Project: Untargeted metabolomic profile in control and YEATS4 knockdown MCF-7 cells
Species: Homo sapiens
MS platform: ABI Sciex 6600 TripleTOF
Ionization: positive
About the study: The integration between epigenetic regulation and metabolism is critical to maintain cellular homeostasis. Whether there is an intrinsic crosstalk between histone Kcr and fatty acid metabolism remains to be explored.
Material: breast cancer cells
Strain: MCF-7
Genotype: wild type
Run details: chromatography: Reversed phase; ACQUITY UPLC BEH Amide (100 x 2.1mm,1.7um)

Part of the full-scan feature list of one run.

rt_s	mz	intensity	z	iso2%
337	856.901	5.1e3	-	-
337	774.890	5.0e3	-	-
337	834.919	4.9e3	-	-
337	542.950	4.8e3	-	-
337	219.080	4.8e3	-	-
337	648.919	4.7e3	-	-
337	626.910	4.7e3	-	-
337	692.886	4.6e3	-	-
337	639.901	4.4e3	-	-
337	651.883	4.3e3	-	-
337	752.907	4.2e3	-	-
337	894.942	4.1e3	-	-
337	680.904	4.1e3	2	-
337	475.888	3.5e3	-	-
337	546.907	3.5e3	-	-
337	708.915	3.3e3	-	-
337	628.913	3.1e3	-	-
337	516.892	3.1e3	-	-
337	790.925	3.0e3	-	-
337	1044.880	3.0e3	-	-
337	1062.911	2.9e3	-	-
337	897.902	2.7e3	-	-
337	978.925	2.7e3	-	-
337	650.897	2.4e3	-	-
337	427.004	2.3e3	-	-
337	438.933	1.3e4	-	-
337	210.964	1.1e4	-	-
337	422.902	1.0e4	-	-
337	446.863	9.5e3	-	-
337	356.927	8.5e3	-	-
337	400.920	6.5e3	-	-
337	262.991	5.7e3	-	-
337	84.966	4.1e3	-	-
337	544.905	3.8e3	-	-
337	954.724	3.5e3	-	-
337	464.899	3.3e3	-	-
337	484.906	3.1e3	-	-
337	570.869	2.8e3	-	-
337	566.910	2.7e3	-	-
337	588.897	2.4e3	-	-
337	508.867	1.7e3	-	-
337	345.960	1.5e3	-	-
338	173.035	1.2e4	-	-
338	168.951	9.6e3	-	-
338	471.995	7.7e3	-	-
338	318.912	7.2e3	-	-
338	340.896	6.7e3	-	-
338	577.967	5.1e3	-	-
338	554.003	4.8e3	-	-
338	659.972	3.9e3	-	-
338	291.986	3.8e3	-	-
338	380.890	3.5e3	-	-
338	448.033	3.1e3	-	-
338	486.884	3.0e3	-	-
338	462.896	3.0e3	-	-
338	296.930	2.5e3	-	-
339	347.976	1.2e4	-	-
339	389.989	9.7e3	-	-
339	413.952	6.7e3	-	-
339	495.959	6.6e3	-	-
339	429.983	5.8e3	-	-
339	371.938	4.9e3	-	-
339	261.053	4.8e3	-	-
339	437.914	4.7e3	-	-
339	453.945	4.3e3	-	-
339	141.989	3.8e3	-	-
339	415.929	3.7e3	-	-
339	160.001	3.4e3	-	-
339	510.968	3.3e3	-	-
339	305.081	3.2e3	-	-
339	487.006	3.0e3	-	-
339	444.995	2.9e3	-	-
339	449.028	2.6e3	-	-
339	499.916	2.4e3	-	-
339	391.970	2.2e3	-	-
339	583.902	2.2e3	-	-
339	543.885	2.1e3	-	-
339	252.939	2.1e3	-	-
339	475.955	1.8e3	-	-
339	554.999	1.7e3	-	-
339	550.961	1.7e3	-	-
339	334.124	1.3e3	-	-
339	360.008	1.3e3	-	-
340	331.945	1.2e4	-	-
340	639.769	8.5e3	2	-
340	628.778	7.8e3	2	-
340	322.994	6.5e3	-	-
340	123.078	6.2e3	-	-
340	257.018	6.1e3	-	-
340	225.975	5.5e3	-	-
340	362.988	4.7e3	-	-
340	405.000	4.7e3	-	-
340	81.047	4.0e3	-	-
340	117.069	3.7e3	-	-
340	428.962	3.5e3	-	-
340	197.097	3.5e3	-	-
340	650.761	3.3e3	-	-
340	283.036	3.0e3	-	-
340	103.041	2.6e3	-	-
340	367.022	2.5e3	-	-
340	139.102	2.5e3	-	-
340	468.957	2.0e3	-	-
340	692.755	1.9e3	2	-
340	656.341	6.8e3	1	8
340	76.041	5.5e3	-	-
340	678.323	5.2e3	1	-
340	572.226	2.4e3	2	-
340	406.149	2.3e3	-	-
340	98.073	2.0e3	-	-
340	339.140	1.5e3	-	-
341	436.247	2.6e3	1	-
342	244.104	5.3e3	-	-
342	488.199	2.6e3	-	-
342	931.428	2.4e3	1	19
343	138.070	4.6e3	-	-
343	299.128	3.3e3	1	-
343	144.932	1.8e3	-	-
343	160.102	1.5e3	-	-
344	90.057	7.7e3	-	-
344	175.125	7.7e3	-	-
344	367.156	2.9e3	1	-
344	210.024	2.2e3	-	-
344	180.984	1.4e3	-	-
344	188.041	8.0e3	-	-
344	166.058	6.8e3	-	-
344	197.109	6.7e3	1	-
344	371.207	5.1e3	1	-
344	180.083	2.5e3	-	-
344	283.111	2.2e3	-	-
344	601.359	2.0e3	1	-
344	213.106	1.3e3	-	-
345	83.063	1.2e4	-	-
345	288.176	4.4e3	-	-
345	854.046	2.9e3	3	-
345	861.377	2.2e3	3	-
345	279.104	2.1e3	-	-
345	847.055	1.9e3	-	-
345	385.271	1.8e3	1	-
345	806.886	1.6e3	2	-
345	402.110	1.6e3	-	-
345	380.128	1.6e3	-	-
345	817.879	1.5e3	2	-
345	246.118	1.4e3	-	-
345	959.963	1.3e3	2	-
346	110.074	8.6e3	-	-
346	365.119	8.2e3	-	-
346	104.110	7.3e3	-	-
346	344.104	6.2e3	-	-
346	136.066	5.5e3	-	-
346	116.073	3.5e3	-	-
346	174.093	2.7e3	-	-
346	70.067	2.6e3	-	-
346	250.997	2.4e3	-	-
346	630.385	2.4e3	2	-
346	440.193	2.3e3	-	-
346	486.187	2.2e3	-	-
346	381.094	2.1e3	-	-
346	971.370	2.0e3	1	-
346	150.043	2.0e3	-	-
346	735.407	1.8e3	-	-
346	399.160	1.8e3	-	-
346	349.130	1.6e3	-	-
346	204.130	1.6e3	-	-
346	497.679	1.5e3	-	-
346	675.851	1.4e3	-	-
346	178.065	1.3e3	-	-
347	263.085	9.0e3	-	-
347	733.326	8.7e3	2	-
347	744.317	6.4e3	2	-
347	949.385	4.7e3	-	-
347	297.129	3.9e3	-	-
347	275.146	3.3e3	-	-
347	256.104	3.2e3	-	-
347	289.059	3.1e3	1	-
347	157.066	2.8e3	-	-
347	405.214	2.7e3	-	-
347	284.146	2.5e3	-	-
347	249.063	2.2e3	-	-
347	258.120	2.1e3	-	-
347	257.133	1.9e3	-	-
347	278.086	1.8e3	-	-
347	206.062	1.6e3	-	-
348	248.103	4.3e3	-	-
348	398.218	1.7e3	-	-
348	435.226	2.6e3	-	-
349	1031.341	1.3e4	1	10
349	337.122	7.7e3	-	-
349	611.193	7.5e3	2	-
349	375.080	4.6e3	1	-
349	1199.402	3.6e3	-	-
349	695.728	3.0e3	-	-
349	457.208	2.9e3	-	-
349	779.753	2.7e3	-	-
349	443.135	2.6e3	-	-
349	619.181	2.3e3	-	-
349	505.171	2.2e3	-	-
349	947.312	2.2e3	2	-
349	703.211	2.2e3	-	-
349	527.663	2.1e3	-	-
349	787.240	1.9e3	2	-
349	535.150	1.5e3	-	-
349	167.027	1.4e3	-	-
349	616.173	1.4e3	2	-
349	871.268	1.4e3	2	-
350	102.058	1.3e4	-	-
350	689.207	1.2e4	1	9
350	521.146	9.1e3	1	7
350	353.088	7.9e3	-	-
350	857.264	7.8e3	1	10
350	185.038	7.6e3	1	-
350	1025.326	7.1e3	1	14
350	543.137	7.0e3	1	12
350	477.181	6.6e3	1	-
350	711.196	6.2e3	1	12
350	692.215	5.7e3	2	-
350	499.163	5.6e3	1	-
350	673.227	4.4e3	1	-
350	879.254	4.2e3	1	18
350	406.148	4.1e3	1	-
350	776.243	3.9e3	2	-
350	129.663	3.6e3	-	-
350	252.105	3.5e3	-	-
350	860.273	3.3e3	2	-
350	440.126	3.1e3	2	-
350	1047.315	2.8e3	1	25
350	608.684	2.5e3	2	-
350	1193.385	2.2e3	1	29
350	705.179	2.1e3	1	44
350	944.304	2.0e3	2	-
350	112.042	2.0e3	-	-
350	700.202	1.8e3	2	-
350	146.637	1.7e3	-	-
350	784.232	1.5e3	2	-
350	841.287	1.5e3	1	-
350	402.165	1.4e3	-	-
350	773.234	1.3e3	2	-
350	1028.330	1.3e3	2	-
350	873.237	1.5e3	1	48
350	1041.297	1.5e3	1	35
351	207.021	5.5e3	-	-
351	86.062	4.5e3	-	-
351	203.120	4.0e3	-	-
351	959.992	1.4e3	2	-
352	92.100	1.2e4	-	-
352	215.146	3.6e3	-	-
352	970.984	3.2e3	2	-
352	73.060	3.1e3	-	-
352	260.206	1.6e3	-	-
353	258.120	1.1e4	-	-
353	133.065	7.2e3	-	-
353	513.147	6.2e3	1	-
353	681.206	5.1e3	1	-
353	262.138	4.6e3	-	-
353	280.101	3.9e3	-	-
353	849.267	3.5e3	1	-
353	177.030	2.8e3	-	-
353	1017.325	2.2e3	1	-
353	60.046	2.1e3	-	-
353	296.078	1.8e3	-	-
353	529.123	1.8e3	-	-
353	150.019	1.7e3	-	-
353	697.182	1.7e3	1	-
353	318.078	1.5e3	-	-
353	507.130	1.4e3	-	-
353	448.159	1.3e3	-	-
353	532.143	1.3e3	-	-
353	865.238	1.3e3	1	-
353	789.418	6.9e3	1	-
353	479.240	5.5e3	2	-
353	88.041	4.3e3	-	-
353	563.270	3.8e3	2	-
353	345.087	3.1e3	-	-
353	290.077	2.2e3	-	-
353	155.047	2.2e3	-	-
353	783.409	2.2e3	-	-
353	574.263	1.9e3	-	-
353	354.091	1.9e3	-	-
353	571.255	1.7e3	1	-
353	957.475	1.3e3	-	-
354	373.228	5.4e3	2	-
354	310.126	3.9e3	-	-
354	332.108	3.5e3	-	-
354	357.190	3.2e3	1	-
354	906.516	3.2e3	1	-
354	292.114	2.8e3	-	-
354	504.249	2.7e3	-	-
355	274.102	3.4e3	-	-
355	341.194	2.8e3	-	-
355	247.137	2.7e3	-	-
355	350.115	2.4e3	-	-
355	213.105	2.0e3	-	-
355	60.082	2.5e3	-	-
355	146.634	1.6e3	-	-
355	536.186	1.6e3	-	-
355	174.013	1.3e3	-	-
356	227.108	3.1e3	-	-
356	126.106	2.3e3	-	-
356	287.145	1.9e3	-	-
357	109.079	3.3e3	-	-
357	192.079	3.2e3	-	-
357	187.113	1.9e3	-	-
357	381.095	1.6e3	-	-
357	237.205	1.5e3	-	-
357	374.126	1.3e3	-	-
357	389.228	6.4e3	1	-
357	171.100	5.2e3	1	45
357	266.123	4.6e3	-	-
357	255.106	4.0e3	-	-
357	229.126	3.6e3	-	-
357	288.238	3.1e3	1	-
357	446.290	2.9e3	-	-
357	388.270	1.9e3	-	-
357	333.098	1.9e3	-	-
357	1156.500	1.4e3	-	-
357	486.325	1.3e3	1	-
358	212.107	3.8e3	-	-
358	190.125	3.1e3	-	-
358	327.180	1.8e3	-	-
358	246.191	1.8e3	-	-
358	317.158	1.4e3	-	-
358	228.082	1.4e3	-	-
359	547.320	1.0e4	1	-
359	257.099	8.0e3	-	-
359	123.059	7.5e3	-	-
359	176.134	1.9e3	-	-
359	295.107	1.8e3	-	-
359	277.107	1.8e3	-	-
359	882.949	1.6e3	2	-
360	171.094	5.7e3	-	-
360	136.066	4.7e3	-	-
360	227.111	2.4e3	-	-
360	536.163	2.3e3	-	-
360	250.997	1.8e3	-	-
360	704.223	1.5e3	-	-
360	368.106	1.5e3	-	-
361	83.063	1.3e4	-	-
361	467.155	1.1e4	-	-
361	93.047	7.5e3	1	-
361	483.130	7.1e3	1	-
361	95.063	6.3e3	-	-
361	82.054	3.0e3	-	-
361	230.088	2.2e3	-	-
361	422.122	1.9e3	-	-
361	138.106	1.7e3	-	-
361	984.174	1.5e3	-	-
361	194.039	1.3e3	-	-
361	816.308	5.0e3	-	-
361	979.771	3.3e3	-	-
361	820.140	2.3e3	-	-
361	816.142	2.0e3	-	-
361	817.146	1.9e3	-	-
361	245.123	1.7e3	-	-
361	700.269	1.7e3	-	-
361	819.972	1.6e3	-	-
362	101.062	1.2e4	-	-
362	464.134	9.5e3	-	-
362	380.163	7.0e3	-	-
362	457.163	4.7e3	-	-
362	816.978	3.9e3	-	-
362	979.373	3.5e3	-	-
362	100.078	3.4e3	-	-
362	980.174	1.7e3	-	-
363	189.093	8.1e3	-	-
363	262.616	5.6e3	-	-
363	721.253	4.6e3	-	-
363	715.277	1.7e3	-	-
364	962.393	1.3e4	1	-
364	673.761	1.0e4	-	-
364	618.234	5.5e3	-	-
364	746.795	4.9e3	-	-
364	442.143	4.7e3	-	-
364	489.680	3.2e3	-	-
364	978.368	2.5e3	-	-
364	371.330	2.2e3	-	-
364	620.221	2.0e3	-	-
364	263.114	1.6e3	-	-
364	1029.464	1.2e4	1	19
364	356.090	1.2e4	1	-
364	534.206	1.2e4	-	-
364	922.892	8.6e3	2	-
364	791.318	8.5e3	-	-
364	1059.437	7.9e3	-	-
364	522.229	7.4e3	-	-
364	240.109	6.7e3	-	-
364	1068.432	5.9e3	-	-
364	541.228	4.8e3	-	-
364	780.336	4.5e3	-	-
364	957.384	3.5e3	-	-
364	1180.004	3.0e3	-	-
364	513.650	2.8e3	-	-
364	699.259	2.4e3	-	-
364	544.205	2.0e3	-	-
364	367.208	2.0e3	-	-
364	1070.426	2.0e3	-	-
364	854.344	2.0e3	-	-
364	1197.522	2.0e3	-	-
364	670.263	1.6e3	-	-
364	613.210	1.6e3	-	-
364	441.194	1.6e3	-	-
365	654.775	1.1e4	2	-
